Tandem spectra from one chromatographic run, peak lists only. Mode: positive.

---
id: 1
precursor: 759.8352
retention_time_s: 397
moz: [89.051, 117.090, 147.045, 173.112, 203.132, 264.267, 295.160, 337.099, 380.245, 467.318, 534.565, 675.949, 687.386, 757.342, 757.516, 757.567, 757.863, 759.842]
rel_int: [9.44, 8.37, 10.30, 12.23, 8.58, 8.80, 7.08, 8.37, 9.66, 10.08, 7.94, 7.30, 7.51, 7.73, 21.46, 9.66, 8.58, 100.00]

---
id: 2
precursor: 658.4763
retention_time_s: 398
moz: [81.026, 101.092, 115.109, 117.088, 173.151, 175.135, 185.132, 214.156, 231.192, 233.172, 243.173, 272.198, 289.237, 301.219, 403.245, 655.439, 655.504, 658.477]
rel_int: [73.83, 29.25, 100.00, 30.96, 80.27, 37.74, 67.33, 83.35, 47.95, 24.49, 34.35, 39.79, 33.33, 34.35, 30.62, 34.69, 47.95, 54.10]

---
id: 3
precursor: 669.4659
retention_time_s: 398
moz: [131.071, 173.148, 187.130, 191.174, 224.165, 243.173, 272.141, 272.718, 276.133, 301.229, 365.138, 383.246, 535.103, 643.593, 666.986, 667.504, 667.562, 669.466]
rel_int: [3.16, 6.51, 4.00, 2.88, 2.98, 6.14, 4.75, 4.00, 2.98, 3.91, 5.95, 3.63, 3.81, 3.16, 8.37, 9.95, 4.00, 100.00]

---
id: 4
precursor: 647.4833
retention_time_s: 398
moz: [81.067, 115.107, 117.088, 173.152, 175.131, 204.147, 231.193, 233.175, 291.215, 332.129, 337.103, 338.109, 349.261, 407.309, 453.224, 632.635, 645.470, 647.481]
rel_int: [2.39, 9.23, 14.32, 14.45, 12.00, 2.77, 2.19, 3.29, 6.06, 2.90, 100.00, 9.48, 2.45, 2.45, 2.13, 2.13, 7.03, 3.16]

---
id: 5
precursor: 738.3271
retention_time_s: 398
moz: [108.082, 117.087, 154.092, 157.121, 175.132, 195.129, 299.061, 322.223, 371.243, 423.227, 545.363, 567.336, 599.429, 674.994, 679.466, 680.463, 696.468, 736.479]
rel_int: [30.28, 35.78, 42.20, 100.00, 38.54, 36.71, 32.12, 31.19, 33.02, 30.28, 39.47, 32.12, 34.88, 31.19, 51.38, 71.57, 30.28, 58.73]

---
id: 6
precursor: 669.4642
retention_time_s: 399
moz: [174.164, 186.123, 196.142, 214.159, 221.080, 223.095, 307.135, 309.194, 325.198, 364.765, 365.127, 405.354, 606.611, 652.912, 666.561, 666.986, 667.492, 669.464]
rel_int: [3.53, 3.03, 2.24, 4.33, 2.24, 2.45, 2.31, 2.45, 6.85, 2.31, 4.26, 3.39, 2.45, 3.68, 3.17, 3.39, 10.39, 100.00]

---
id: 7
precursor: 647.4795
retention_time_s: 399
moz: [101.051, 115.106, 116.108, 117.086, 173.149, 175.130, 203.161, 233.183, 331.227, 337.104, 338.109, 349.260, 451.069, 643.520, 644.507, 644.542, 645.479, 645.528]
rel_int: [2.42, 11.77, 2.73, 9.66, 6.23, 9.59, 4.52, 4.52, 2.42, 100.00, 8.58, 2.88, 2.49, 2.42, 2.42, 2.42, 10.68, 3.43]

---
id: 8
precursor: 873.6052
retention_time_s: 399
moz: [87.039, 175.129, 215.164, 233.170, 293.207, 337.103, 365.138, 380.252, 686.485, 853.573, 869.588, 870.033, 870.119, 870.612, 871.621, 871.676, 872.080, 873.601]
rel_int: [4.29, 4.40, 4.61, 3.54, 4.29, 5.58, 5.15, 4.51, 3.65, 5.15, 5.36, 3.97, 4.72, 12.12, 8.15, 7.40, 4.29, 100.00]

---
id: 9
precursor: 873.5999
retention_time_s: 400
moz: [117.085, 175.131, 233.176, 244.166, 298.128, 338.107, 360.254, 448.296, 679.461, 870.553, 870.622, 870.654, 870.697, 871.128, 871.567, 871.622, 872.095, 873.603]
rel_int: [3.29, 3.29, 5.13, 3.42, 2.70, 2.83, 4.14, 2.76, 3.22, 2.83, 3.55, 3.49, 3.29, 8.48, 3.75, 17.09, 5.52, 100.00]

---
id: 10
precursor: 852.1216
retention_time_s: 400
moz: [87.041, 99.075, 101.090, 117.089, 137.103, 146.108, 166.127, 175.132, 204.154, 233.175, 234.179, 262.198, 291.215, 407.295, 425.309, 465.345, 848.408, 848.656]
rel_int: [20.54, 27.39, 28.42, 59.23, 28.76, 19.52, 22.61, 82.86, 52.39, 100.00, 25.68, 26.71, 38.35, 16.44, 17.47, 18.15, 17.13, 22.61]

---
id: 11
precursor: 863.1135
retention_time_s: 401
moz: [101.091, 115.072, 117.087, 175.130, 185.116, 186.124, 215.145, 243.158, 244.165, 273.189, 302.208, 331.230, 505.333, 563.374, 621.425, 679.452, 859.084, 859.583]
rel_int: [52.64, 71.58, 89.26, 97.02, 43.38, 88.28, 100.00, 46.39, 74.56, 53.37, 45.39, 41.41, 51.12, 60.11, 48.39, 42.38, 75.29, 72.56]

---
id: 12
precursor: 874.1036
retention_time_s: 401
moz: [81.027, 157.102, 175.131, 186.123, 217.100, 273.195, 311.224, 331.282, 389.252, 563.365, 621.406, 870.124, 870.619, 871.125, 871.635, 872.120, 872.594, 874.105]
rel_int: [2.53, 4.62, 3.39, 2.31, 2.74, 2.37, 4.14, 2.47, 2.63, 2.47, 4.14, 2.37, 3.12, 8.44, 7.58, 6.77, 59.67, 100.00]

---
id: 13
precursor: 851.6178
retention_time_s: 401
moz: [99.077, 108.083, 115.072, 117.086, 137.105, 157.120, 166.126, 175.131, 195.150, 204.154, 231.154, 233.176, 262.198, 287.187, 289.203, 291.216, 367.270, 407.303]
rel_int: [14.65, 24.35, 31.86, 52.93, 37.18, 18.31, 19.04, 73.97, 27.10, 14.83, 12.27, 100.00, 24.72, 13.00, 15.93, 22.52, 15.75, 16.85]

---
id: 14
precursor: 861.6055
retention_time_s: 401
moz: [101.092, 117.089, 175.131, 233.172, 244.165, 273.186, 302.208, 360.248, 389.254, 447.293, 563.376, 621.417, 679.463, 737.493, 795.519, 858.583, 859.079, 859.589]
rel_int: [35.21, 65.53, 46.46, 47.44, 43.29, 75.05, 65.77, 33.74, 34.47, 39.11, 78.47, 44.02, 37.16, 32.76, 39.84, 66.26, 100.00, 56.74]

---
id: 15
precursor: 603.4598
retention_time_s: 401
moz: [94.064, 232.088, 261.113, 281.099, 281.143, 319.188, 320.189, 320.220, 345.240, 365.138, 366.150, 412.370, 519.977, 559.999, 582.044, 600.507, 601.488, 603.455]
rel_int: [5.83, 6.58, 6.02, 8.08, 6.02, 78.17, 15.22, 6.02, 8.65, 26.12, 6.20, 6.20, 6.20, 6.02, 6.95, 7.89, 28.56, 100.00]

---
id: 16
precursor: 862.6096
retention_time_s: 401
moz: [117.088, 175.133, 186.122, 215.144, 233.174, 244.164, 273.186, 302.207, 331.230, 389.263, 447.291, 505.336, 563.374, 679.458, 737.508, 858.582, 859.077, 859.578]
rel_int: [42.19, 68.85, 66.21, 53.12, 35.96, 100.00, 50.68, 55.76, 49.56, 36.84, 33.54, 40.28, 30.88, 32.67, 31.76, 42.58, 82.71, 39.38]

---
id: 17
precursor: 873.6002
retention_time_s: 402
moz: [115.073, 117.088, 157.120, 175.132, 186.121, 217.103, 244.162, 273.186, 291.213, 389.252, 505.331, 563.387, 621.420, 795.546, 870.622, 871.122, 871.629, 873.602]
rel_int: [2.11, 1.46, 1.14, 2.26, 3.23, 1.40, 1.14, 1.22, 1.66, 1.48, 1.17, 2.55, 2.78, 1.40, 1.25, 5.83, 6.84, 100.00]

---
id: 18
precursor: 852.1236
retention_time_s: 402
moz: [99.076, 101.092, 108.080, 115.070, 117.088, 137.104, 157.122, 159.135, 166.126, 175.131, 195.146, 204.153, 233.174, 262.194, 291.216, 320.234, 349.263, 657.480]
rel_int: [34.45, 22.41, 44.48, 49.34, 73.39, 37.96, 26.93, 17.05, 50.34, 63.04, 32.45, 28.93, 100.00, 37.28, 34.11, 16.05, 18.73, 15.22]

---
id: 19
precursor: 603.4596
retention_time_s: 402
moz: [125.108, 180.998, 197.011, 233.181, 251.202, 291.157, 319.188, 320.193, 365.144, 366.146, 418.233, 437.287, 509.226, 512.500, 600.044, 601.440, 601.480, 603.462]
rel_int: [5.21, 5.98, 8.11, 5.79, 7.14, 7.14, 75.10, 10.62, 12.94, 6.56, 5.40, 6.37, 5.79, 6.37, 7.92, 8.50, 17.57, 100.00]

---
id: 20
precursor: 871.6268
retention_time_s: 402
moz: [157.105, 175.133, 215.145, 273.188, 274.186, 389.246, 447.285, 456.324, 505.325, 562.435, 563.368, 621.419, 679.464, 795.538, 853.578, 864.826, 869.649, 871.625]
rel_int: [39.00, 32.41, 51.07, 54.94, 31.30, 34.06, 26.36, 26.91, 39.56, 32.41, 41.74, 47.77, 40.65, 39.00, 35.71, 31.30, 38.45, 100.00]

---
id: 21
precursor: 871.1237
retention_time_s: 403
moz: [87.041, 99.074, 157.121, 175.129, 233.176, 302.206, 389.249, 447.309, 505.331, 563.381, 621.422, 679.477, 680.465, 737.511, 795.554, 853.599, 862.605, 871.128]
rel_int: [15.53, 25.34, 16.63, 24.26, 21.52, 19.08, 16.63, 25.61, 16.89, 29.42, 24.52, 17.98, 25.61, 17.71, 29.42, 18.53, 15.81, 100.00]

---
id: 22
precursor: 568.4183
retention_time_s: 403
moz: [99.077, 108.082, 115.072, 117.088, 133.091, 135.098, 137.107, 166.128, 175.129, 233.171, 251.187, 282.278, 311.309, 367.259, 411.362, 412.371, 551.510, 565.548]
rel_int: [25.49, 80.13, 28.15, 100.00, 14.90, 15.56, 14.90, 38.40, 49.66, 49.66, 16.55, 21.19, 15.56, 24.50, 69.87, 16.88, 15.56, 23.18]

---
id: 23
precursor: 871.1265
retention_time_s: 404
moz: [99.077, 115.071, 117.090, 157.117, 186.120, 215.144, 273.183, 302.210, 389.254, 447.299, 505.337, 563.376, 621.420, 679.458, 737.499, 795.551, 853.578, 871.123]
rel_int: [17.68, 10.45, 13.04, 9.16, 20.90, 15.61, 12.51, 13.67, 17.55, 9.03, 9.94, 12.90, 13.94, 20.39, 13.67, 9.16, 9.16, 100.00]

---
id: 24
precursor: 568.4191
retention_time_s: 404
moz: [87.038, 99.076, 108.082, 115.072, 117.085, 137.105, 146.109, 157.119, 166.126, 175.130, 195.146, 233.173, 282.280, 310.307, 411.362, 412.370, 425.306, 550.521]
rel_int: [25.83, 12.74, 59.81, 25.83, 42.82, 40.19, 10.09, 13.27, 15.04, 66.55, 14.16, 26.73, 9.20, 11.86, 100.00, 21.41, 9.20, 15.75]

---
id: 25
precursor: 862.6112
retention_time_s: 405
moz: [101.092, 115.071, 117.087, 175.130, 186.122, 215.145, 233.174, 244.166, 273.185, 302.209, 331.227, 447.295, 505.337, 621.420, 679.465, 737.504, 858.578, 859.079]
rel_int: [42.99, 39.75, 74.17, 54.69, 84.67, 96.48, 45.26, 92.63, 100.00, 85.35, 43.77, 48.80, 42.92, 50.34, 43.55, 45.19, 54.44, 62.74]

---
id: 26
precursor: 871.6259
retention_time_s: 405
moz: [99.075, 117.088, 157.121, 158.124, 175.130, 186.123, 233.172, 291.216, 302.208, 447.297, 505.343, 563.377, 621.411, 679.460, 737.500, 795.539, 853.577, 871.623]
rel_int: [20.11, 14.35, 16.09, 13.29, 20.11, 33.39, 14.51, 15.21, 13.29, 25.53, 14.35, 18.89, 24.13, 23.78, 12.24, 21.50, 16.79, 100.00]

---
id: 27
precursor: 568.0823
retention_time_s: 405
moz: [99.078, 108.081, 115.072, 117.088, 137.104, 157.116, 166.126, 175.131, 204.149, 233.174, 277.220, 291.220, 309.228, 367.254, 411.363, 412.368, 425.311, 485.394]
rel_int: [24.65, 57.32, 25.37, 87.89, 74.41, 20.62, 14.22, 100.00, 22.03, 39.33, 11.38, 12.56, 13.51, 13.27, 97.17, 22.99, 20.62, 11.61]

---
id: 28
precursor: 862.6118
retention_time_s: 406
moz: [99.076, 101.092, 117.088, 157.119, 175.131, 186.122, 215.145, 233.174, 244.165, 273.186, 302.209, 331.228, 360.248, 389.270, 447.295, 505.332, 563.377, 737.502]
rel_int: [35.72, 32.98, 50.98, 45.07, 57.37, 87.99, 67.33, 52.10, 74.76, 100.00, 53.12, 49.41, 32.86, 38.45, 52.78, 44.95, 54.35, 41.31]

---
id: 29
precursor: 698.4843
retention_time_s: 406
moz: [99.079, 115.108, 224.176, 231.201, 286.141, 301.221, 303.310, 323.259, 383.332, 403.288, 413.248, 417.234, 579.532, 610.423, 695.492, 696.016, 696.522, 698.485]
rel_int: [4.81, 7.21, 5.15, 6.02, 4.81, 4.98, 4.47, 4.64, 4.64, 5.67, 4.47, 5.50, 5.15, 5.67, 9.28, 7.39, 15.30, 100.00]

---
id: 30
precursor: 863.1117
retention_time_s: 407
moz: [99.076, 101.092, 157.119, 175.131, 186.123, 215.144, 233.174, 244.166, 273.188, 302.208, 360.253, 389.257, 447.296, 505.340, 563.379, 621.416, 679.459, 737.498]
rel_int: [31.93, 32.23, 36.99, 40.33, 69.14, 100.00, 37.99, 77.83, 70.41, 49.61, 28.56, 36.55, 45.83, 29.64, 30.47, 34.77, 39.14, 33.76]

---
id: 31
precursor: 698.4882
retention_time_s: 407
moz: [115.103, 175.131, 183.013, 214.156, 221.153, 231.199, 272.200, 301.214, 337.118, 365.124, 419.233, 615.564, 619.241, 689.434, 695.513, 695.977, 696.505, 698.490]
rel_int: [5.42, 5.42, 3.53, 7.93, 5.54, 4.41, 4.03, 4.03, 4.53, 4.16, 5.54, 3.53, 4.03, 4.16, 3.65, 4.53, 3.78, 100.00]

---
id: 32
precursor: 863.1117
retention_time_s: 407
moz: [99.076, 101.093, 117.088, 157.099, 175.131, 186.122, 215.145, 233.174, 244.164, 273.187, 302.206, 331.229, 447.294, 505.333, 563.377, 621.417, 679.459, 737.504]
rel_int: [32.08, 34.67, 59.33, 29.59, 56.45, 100.00, 81.25, 29.81, 70.56, 89.65, 61.43, 38.26, 33.62, 30.32, 34.52, 46.22, 35.47, 43.12]

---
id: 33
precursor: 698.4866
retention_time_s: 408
moz: [115.107, 117.087, 125.091, 173.152, 210.135, 312.326, 337.105, 340.269, 340.983, 348.082, 365.135, 365.180, 370.275, 443.246, 591.425, 695.560, 696.509, 698.487]
rel_int: [5.21, 4.62, 5.69, 5.92, 4.15, 3.56, 5.21, 3.44, 4.39, 3.56, 4.86, 3.56, 3.56, 3.44, 3.44, 3.44, 13.51, 100.00]

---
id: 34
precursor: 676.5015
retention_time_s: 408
moz: [99.077, 115.071, 115.108, 117.086, 173.153, 175.130, 203.168, 207.144, 231.196, 233.177, 291.208, 337.106, 338.105, 365.136, 366.141, 367.151, 381.296, 674.505]
rel_int: [2.57, 5.83, 6.98, 13.55, 7.39, 10.91, 2.44, 2.51, 2.30, 7.52, 2.85, 49.66, 6.30, 100.00, 14.09, 4.74, 2.71, 3.25]

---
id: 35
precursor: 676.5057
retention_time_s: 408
moz: [115.071, 115.108, 117.089, 118.092, 173.151, 175.128, 176.134, 233.175, 245.214, 337.104, 338.112, 339.095, 365.135, 366.142, 411.373, 637.421, 673.445, 676.499]
rel_int: [5.44, 12.03, 4.03, 3.43, 12.03, 4.84, 4.77, 5.65, 3.56, 54.49, 3.16, 2.15, 100.00, 7.19, 2.49, 2.28, 3.29, 2.55]

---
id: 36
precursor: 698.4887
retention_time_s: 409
moz: [115.107, 137.099, 173.156, 175.129, 201.013, 201.160, 243.178, 324.318, 339.203, 419.226, 494.256, 685.630, 695.387, 695.530, 695.590, 696.011, 696.514, 698.485]
rel_int: [3.74, 3.12, 4.01, 3.92, 3.12, 2.67, 4.99, 3.39, 3.03, 3.56, 2.67, 3.03, 2.67, 4.28, 4.10, 9.53, 4.64, 100.00]

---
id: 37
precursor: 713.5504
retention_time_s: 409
moz: [115.108, 117.086, 133.083, 155.102, 173.150, 186.130, 215.141, 269.724, 281.242, 308.232, 311.219, 387.781, 497.288, 709.550, 710.551, 710.638, 711.572, 713.554]
rel_int: [7.78, 9.10, 3.96, 3.56, 3.43, 4.22, 4.49, 4.22, 4.49, 3.69, 3.96, 4.62, 3.96, 3.69, 5.67, 4.88, 11.21, 100.00]

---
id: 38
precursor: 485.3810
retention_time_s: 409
moz: [109.098, 111.076, 158.151, 163.053, 163.074, 173.078, 217.106, 240.234, 285.220, 299.254, 405.211, 417.289, 442.315, 446.790, 451.820, 467.121, 469.794, 485.381]
rel_int: [6.57, 7.40, 6.85, 8.76, 14.25, 10.41, 11.23, 8.22, 7.67, 7.40, 6.85, 6.85, 10.41, 9.59, 8.22, 6.85, 8.22, 100.00]

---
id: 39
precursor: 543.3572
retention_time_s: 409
moz: [133.083, 186.049, 215.139, 224.133, 226.115, 227.195, 239.150, 295.079, 311.036, 313.058, 405.364, 463.400, 464.399, 471.818, 480.262, 504.022, 524.482, 541.413]
rel_int: [39.23, 11.38, 8.69, 8.69, 10.78, 8.98, 19.17, 9.28, 9.28, 14.67, 8.69, 100.00, 18.57, 10.18, 9.88, 12.88, 13.48, 10.48]

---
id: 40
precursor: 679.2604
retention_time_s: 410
moz: [115.108, 117.087, 173.148, 175.133, 233.181, 337.104, 338.110, 339.110, 349.253, 365.080, 365.135, 366.140, 367.137, 376.207, 377.023, 676.513, 677.470, 677.531]
rel_int: [9.58, 11.24, 3.10, 4.72, 3.52, 49.02, 11.43, 4.21, 1.62, 3.70, 100.00, 11.61, 2.54, 1.76, 1.80, 2.04, 3.56, 4.35]

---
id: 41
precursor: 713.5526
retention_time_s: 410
moz: [101.091, 175.133, 214.155, 297.083, 305.199, 373.904, 487.088, 501.881, 519.037, 603.776, 657.543, 694.604, 698.200, 709.732, 710.570, 711.509, 711.577, 713.553]
rel_int: [2.72, 10.14, 5.82, 3.38, 3.47, 3.29, 2.91, 3.94, 2.72, 3.66, 3.19, 3.10, 3.38, 3.57, 2.82, 2.82, 5.07, 100.00]

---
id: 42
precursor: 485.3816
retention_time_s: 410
moz: [99.116, 131.084, 173.075, 209.187, 237.908, 239.057, 240.233, 261.937, 286.120, 339.143, 366.165, 437.241, 438.103, 447.051, 447.731, 461.014, 483.303, 485.383]
rel_int: [7.71, 6.57, 6.85, 6.57, 6.85, 7.71, 16.28, 6.29, 7.14, 7.14, 7.43, 7.14, 7.14, 6.85, 6.85, 14.00, 6.57, 100.00]

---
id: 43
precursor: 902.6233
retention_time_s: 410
moz: [83.083, 115.071, 157.109, 233.178, 273.177, 443.313, 561.370, 587.318, 680.462, 854.592, 875.121, 899.761, 900.155, 900.278, 900.616, 900.663, 901.114, 902.622]
rel_int: [5.21, 4.38, 5.48, 8.22, 7.40, 4.79, 5.75, 8.36, 5.48, 4.93, 5.75, 8.76, 13.01, 4.93, 8.50, 12.05, 4.66, 100.00]

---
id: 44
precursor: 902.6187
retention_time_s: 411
moz: [117.085, 175.130, 239.142, 273.182, 345.245, 387.242, 434.205, 479.013, 796.544, 899.135, 899.632, 899.972, 900.089, 900.134, 900.206, 900.633, 901.078, 902.617]
rel_int: [7.25, 3.44, 2.62, 2.62, 2.99, 2.76, 3.44, 2.84, 2.84, 5.31, 7.70, 3.36, 3.51, 9.27, 4.18, 17.33, 2.99, 100.00]

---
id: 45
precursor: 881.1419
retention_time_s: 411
moz: [108.082, 115.073, 117.088, 137.099, 157.120, 159.141, 166.126, 175.129, 204.154, 217.103, 233.175, 262.192, 320.241, 367.269, 383.252, 407.307, 425.314, 715.516]
rel_int: [47.27, 40.75, 100.00, 25.68, 17.13, 15.41, 32.20, 64.40, 19.18, 27.05, 42.80, 34.94, 34.25, 15.41, 19.86, 15.76, 14.72, 15.06]

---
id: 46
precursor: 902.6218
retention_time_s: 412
moz: [101.089, 137.102, 186.121, 214.136, 273.184, 360.746, 418.288, 447.302, 545.371, 621.435, 679.454, 899.078, 899.126, 899.641, 900.142, 900.279, 900.647, 902.620]
rel_int: [2.11, 1.95, 3.80, 2.00, 2.21, 1.90, 2.42, 2.21, 2.16, 2.06, 4.59, 2.27, 2.90, 11.02, 8.22, 2.27, 8.80, 100.00]

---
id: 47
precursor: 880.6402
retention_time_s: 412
moz: [87.036, 101.093, 108.083, 115.072, 117.089, 137.104, 157.122, 159.135, 166.134, 175.131, 200.120, 204.151, 233.177, 262.195, 273.180, 291.217, 320.239, 349.261]
rel_int: [24.73, 38.31, 40.48, 53.52, 100.00, 52.20, 29.88, 28.27, 19.84, 61.67, 20.92, 49.19, 54.35, 55.71, 20.39, 58.98, 20.92, 33.42]

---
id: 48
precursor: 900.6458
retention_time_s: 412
moz: [99.076, 117.086, 152.154, 157.121, 186.124, 235.161, 503.329, 505.342, 621.436, 679.466, 737.501, 795.538, 855.608, 897.631, 897.695, 897.858, 899.145, 900.645]
rel_int: [25.51, 41.67, 18.75, 28.64, 31.76, 26.05, 22.40, 29.17, 26.05, 26.56, 30.20, 19.79, 19.79, 19.79, 21.35, 28.12, 31.76, 100.00]

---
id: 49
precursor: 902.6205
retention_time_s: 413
moz: [117.087, 175.132, 244.169, 302.211, 331.226, 447.293, 563.378, 564.382, 621.400, 677.436, 679.467, 894.334, 899.116, 899.636, 899.950, 900.142, 900.642, 902.620]
rel_int: [3.00, 1.89, 1.89, 1.45, 1.95, 1.72, 2.41, 1.86, 1.63, 1.60, 2.76, 1.72, 2.12, 5.03, 2.85, 11.66, 6.54, 100.00]

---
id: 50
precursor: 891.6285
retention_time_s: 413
moz: [101.092, 117.087, 157.120, 175.131, 185.113, 186.123, 215.145, 233.172, 244.166, 273.185, 389.258, 447.291, 563.384, 679.459, 887.599, 888.098, 888.603, 889.100]
rel_int: [34.35, 52.88, 31.64, 43.92, 35.47, 42.16, 38.65, 25.71, 35.13, 38.99, 24.44, 27.47, 27.95, 42.82, 70.12, 100.00, 47.44, 22.52]

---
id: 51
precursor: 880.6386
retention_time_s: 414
moz: [99.074, 108.083, 115.071, 117.087, 137.104, 157.121, 159.135, 166.128, 175.131, 176.135, 204.154, 217.103, 233.172, 262.192, 291.217, 320.236, 349.260, 425.311]
rel_int: [34.91, 34.74, 51.90, 91.21, 54.20, 25.56, 21.95, 24.43, 96.78, 22.71, 31.86, 22.90, 100.00, 27.49, 40.09, 23.67, 21.18, 19.47]

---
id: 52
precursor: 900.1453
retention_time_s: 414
moz: [159.135, 175.127, 186.125, 231.162, 233.175, 273.194, 313.195, 389.255, 505.358, 561.365, 603.433, 621.419, 679.450, 737.508, 795.560, 892.135, 897.685, 900.143]
rel_int: [16.25, 50.34, 23.25, 14.33, 14.33, 28.34, 18.79, 16.25, 24.52, 15.60, 14.01, 29.93, 18.47, 23.89, 26.76, 15.92, 15.60, 100.00]

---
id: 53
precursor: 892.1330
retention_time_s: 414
moz: [99.076, 115.072, 117.087, 157.120, 175.130, 186.122, 215.145, 244.165, 273.187, 302.209, 302.711, 331.229, 389.253, 447.296, 563.380, 737.503, 888.098, 888.603]
rel_int: [69.24, 45.39, 67.19, 62.65, 66.11, 87.06, 84.08, 59.62, 100.00, 72.95, 45.63, 45.63, 55.08, 47.53, 46.95, 56.40, 55.22, 52.34]

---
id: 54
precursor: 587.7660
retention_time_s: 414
moz: [99.075, 115.071, 117.056, 117.087, 137.103, 157.123, 158.125, 166.126, 175.131, 195.149, 233.173, 287.944, 309.231, 313.314, 507.426, 558.016, 585.458, 586.046]
rel_int: [17.93, 45.12, 12.77, 100.00, 79.05, 17.66, 12.77, 16.03, 52.20, 15.49, 33.42, 13.59, 11.68, 16.03, 56.54, 43.21, 18.48, 26.64]

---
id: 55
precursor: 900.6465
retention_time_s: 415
moz: [99.075, 117.086, 157.099, 175.132, 186.124, 244.163, 310.692, 331.210, 331.736, 447.285, 465.120, 505.336, 621.422, 737.507, 738.511, 795.548, 899.138, 900.646]
rel_int: [63.60, 48.58, 37.15, 47.17, 62.15, 69.33, 40.02, 39.29, 41.44, 64.29, 82.18, 77.90, 71.47, 92.19, 57.87, 40.02, 71.47, 100.00]

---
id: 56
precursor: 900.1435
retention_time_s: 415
moz: [99.076, 117.085, 175.134, 215.142, 233.170, 244.165, 273.184, 293.207, 302.213, 389.255, 505.343, 563.375, 621.422, 679.461, 795.552, 796.557, 897.653, 900.147]
rel_int: [13.59, 16.56, 24.84, 9.44, 10.22, 14.49, 11.77, 9.70, 12.68, 16.94, 14.36, 19.14, 11.90, 9.57, 11.51, 12.42, 8.67, 100.00]

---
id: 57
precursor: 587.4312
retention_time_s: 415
moz: [87.039, 99.076, 101.090, 102.097, 108.082, 115.070, 117.086, 137.102, 157.117, 166.129, 175.129, 233.174, 283.169, 349.260, 367.265, 507.429, 508.430, 558.013]
rel_int: [18.15, 52.59, 19.51, 15.17, 70.46, 20.59, 100.00, 17.61, 17.88, 15.72, 53.37, 78.32, 14.37, 19.24, 21.14, 51.51, 16.80, 40.92]

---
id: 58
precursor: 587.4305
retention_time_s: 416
moz: [87.040, 89.054, 99.074, 101.090, 108.082, 115.070, 117.088, 118.090, 137.104, 157.118, 166.127, 173.116, 175.131, 195.144, 233.177, 507.431, 508.430, 558.016]
rel_int: [13.38, 12.31, 37.70, 20.83, 94.53, 39.97, 100.00, 17.32, 87.26, 34.03, 27.05, 16.11, 96.34, 33.89, 34.64, 32.06, 12.01, 22.50]

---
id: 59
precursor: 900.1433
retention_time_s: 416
moz: [99.077, 117.086, 215.144, 233.173, 235.164, 244.169, 281.198, 371.244, 389.256, 447.290, 505.332, 563.375, 621.429, 679.464, 737.510, 795.542, 853.599, 900.143]
rel_int: [17.48, 12.57, 20.50, 21.03, 13.39, 19.13, 13.39, 13.11, 19.68, 18.85, 17.76, 46.46, 42.07, 46.73, 29.52, 34.96, 30.59, 100.00]

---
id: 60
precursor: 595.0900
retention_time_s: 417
moz: [81.020, 87.040, 101.093, 108.082, 115.072, 117.088, 137.104, 157.116, 166.124, 175.133, 186.124, 195.150, 204.152, 215.147, 233.175, 331.211, 337.101, 593.413]
rel_int: [17.80, 29.08, 16.80, 100.00, 21.30, 40.84, 66.16, 23.06, 49.88, 40.84, 18.30, 15.28, 18.04, 31.84, 24.56, 15.54, 14.78, 18.30]

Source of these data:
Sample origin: Homo sapiens
Mass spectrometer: maXis
Material: skin
Clinical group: healthy
Dataset: DrugMetabolism
Tags: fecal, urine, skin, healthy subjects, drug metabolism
